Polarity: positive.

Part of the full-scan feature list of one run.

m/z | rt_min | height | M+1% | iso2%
362.925 | 16.49 | 4.6e1 | - | -
667.668 | 16.49 | 3.9e1 | - | -
407.327 | 16.49 | 2.9e1 | - | -
718.691 | 16.49 | 2.9e1 | - | -
689.671 | 16.49 | 2.5e1 | - | -
678.670 | 16.50 | 5.2e1 | - | -
635.624 | 16.50 | 4.9e1 | - | -
663.638 | 16.50 | 3.7e1 | - | -
641.559 | 16.50 | 2.5e1 | - | -
129.991 | 16.50 | 1.8e1 | - | -
814.495 | 16.51 | 5.4e1 | - | -
505.435 | 16.51 | 1.6e1 | - | -
393.288 | 16.51 | 1.4e1 | - | -
870.758 | 16.51 | 1.4e1 | - | -
673.860 | 16.51 | 1.2e1 | - | -
397.319 | 16.52 | 5.9e1 | - | -
676.668 | 16.52 | 5.8e1 | - | -
563.536 | 16.52 | 4.9e1 | - | -
561.505 | 16.52 | 3.6e1 | - | -
694.707 | 16.52 | 3.5e1 | - | -
498.900 | 16.52 | 3.1e1 | - | -
484.478 | 16.52 | 3.1e1 | - | -
687.647 | 16.52 | 2.7e1 | - | -
682.613 | 16.52 | 2.3e1 | - | -
143.958 | 16.52 | 2.1e1 | - | -
714.666 | 16.52 | 4.1e1 | - | -
506.467 | 16.52 | 3.0e1 | - | -
712.646 | 16.52 | 2.6e1 | - | -
326.876 | 16.52 | 1.8e1 | - | -
327.245 | 16.52 | 1.4e1 | - | -
182.960 | 16.52 | 9.1e0 | - | -
510.491 | 16.53 | 5.0e1 | - | -
674.648 | 16.53 | 4.7e1 | - | -
704.688 | 16.53 | 4.1e1 | - | -
589.542 | 16.53 | 3.8e1 | - | -
553.546 | 16.53 | 3.8e1 | - | -
690.684 | 16.53 | 3.5e1 | - | -
559.493 | 16.53 | 2.7e1 | - | -
509.479 | 16.53 | 2.6e1 | - | -
143.069 | 16.53 | 2.3e1 | - | -
673.651 | 16.53 | 2.2e1 | - | -
904.748 | 16.53 | 2.0e1 | - | -
660.627 | 16.54 | 6.8e1 | - | -
567.563 | 16.54 | 5.6e1 | - | -
623.613 | 16.54 | 5.3e1 | - | -
541.543 | 16.54 | 3.2e1 | - | -
663.464 | 16.54 | 2.5e1 | - | -
744.727 | 16.54 | 2.2e1 | - | -
157.082 | 16.55 | 6.3e1 | - | -
551.525 | 16.55 | 4.7e1 | - | -
556.572 | 16.55 | 2.9e1 | - | -
533.479 | 16.55 | 2.3e1 | - | -
531.458 | 16.55 | 2.3e1 | - | -
838.818 | 16.55 | 1.8e1 | - | -
548.510 | 16.56 | 6.2e1 | - | -
565.539 | 16.56 | 5.3e1 | - | -
558.490 | 16.56 | 3.5e1 | - | -
525.515 | 16.56 | 3.0e1 | - | -
619.435 | 16.56 | 2.1e1 | - | -
759.738 | 16.56 | 1.3e1 | - | -
676.653 | 16.57 | 5.0e1 | - | -
587.518 | 16.57 | 4.2e1 | - | -
680.698 | 16.57 | 3.4e1 | - | -
684.631 | 16.57 | 3.1e1 | - | -
186.147 | 16.57 | 2.1e1 | - | -
539.522 | 16.57 | 4.1e1 | - | -
706.698 | 16.57 | 3.4e1 | - | -
683.619 | 16.57 | 2.3e1 | - | -
715.752 | 16.57 | 1.1e1 | - | -
600.544 | 16.58 | 4.4e1 | - | -
714.675 | 16.58 | 2.6e1 | - | -
383.281 | 16.58 | 1.7e1 | - | -
516.433 | 16.58 | 1.7e1 | - | -
627.658 | 16.58 | 1.5e1 | - | -
515.522 | 16.58 | 1.2e1 | - | -
609.589 | 16.59 | 6.3e1 | - | -
522.493 | 16.59 | 5.9e1 | - | -
526.522 | 16.59 | 5.8e1 | - | -
560.509 | 16.59 | 4.8e1 | - | -
362.928 | 16.59 | 4.7e1 | - | -
659.613 | 16.59 | 3.1e1 | - | -
619.445 | 16.59 | 2.7e1 | - | -
511.481 | 16.59 | 2.6e1 | - | -
726.676 | 16.59 | 2.3e1 | - | -
536.510 | 16.60 | 6.6e1 | - | -
664.665 | 16.60 | 5.8e1 | - | -
621.613 | 16.60 | 5.6e1 | - | -
612.532 | 16.60 | 5.3e1 | - | -
647.613 | 16.60 | 4.3e1 | - | -
566.874 | 16.60 | 3.9e1 | - | -
524.505 | 16.61 | 6.5e1 | - | -
508.480 | 16.61 | 4.7e1 | - | -
510.496 | 16.61 | 4.5e1 | - | -
628.568 | 16.61 | 4.3e1 | - | -
532.480 | 16.61 | 3.8e1 | - | -
542.552 | 16.61 | 3.6e1 | - | -
694.729 | 16.61 | 2.3e1 | - | -
103.956 | 16.61 | 2.1e1 | - | -
685.417 | 16.62 | 2.5e1 | - | -
495.477 | 16.62 | 1.7e1 | - | -
